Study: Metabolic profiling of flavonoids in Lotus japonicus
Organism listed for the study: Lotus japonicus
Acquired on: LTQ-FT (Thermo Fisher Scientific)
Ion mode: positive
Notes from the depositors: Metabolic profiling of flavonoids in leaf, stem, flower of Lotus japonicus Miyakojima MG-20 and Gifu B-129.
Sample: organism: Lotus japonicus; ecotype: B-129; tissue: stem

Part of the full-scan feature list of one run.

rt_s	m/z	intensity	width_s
1702	309.9975	1.8e4	25
1702	383.1674	1.2e4	8
1703	249.2058	1.6e4	11
1703	460.1446	1.0e4	10
1704	235.1803	2.1e4	31
1705	308.0004	1.8e4	25
1708	641.1708	3.4e4	7
1709	663.1527	8.9e3	7
1710	271.1878	2.3e4	9
1713	573.2287	1.6e4	13
1713	249.2058	1.4e4	4
1715	1221.3119	2.0e4	6
1715	630.1338	1.9e4	6
1715	1275.2303	1.0e4	8
1715	578.1840	1.0e4	10
1716	378.0349	3.0e4	21
1716	306.0837	1.7e4	11
1716	935.2103	1.2e4	6
1716	306.0799	1.2e4	10
1716	886.2963	9.4e3	8
1716	316.5715	9.4e3	10
1716	621.6485	8.6e3	7
1716	1283.2268	8.3e3	6
1717	203.7218	2.1e4	8
1717	506.1866	2.0e4	10
1717	203.7195	1.9e4	7
1717	905.1426	1.8e4	7
1717	249.2059	1.6e4	18
1717	203.7207	1.5e4	9
1717	750.1657	1.0e4	6
1718	913.1368	1.4e4	7
1718	649.1162	8.1e3	9
1719	787.2286	3.7e4	9
1719	818.9814	3.0e4	9
1719	817.9879	1.8e4	13
1719	771.3042	1.7e4	31
1719	511.1420	1.3e4	7
1720	203.7221	1.4e4	4
1720	263.0522	1.3e4	6
1720	327.1336	8.4e3	6
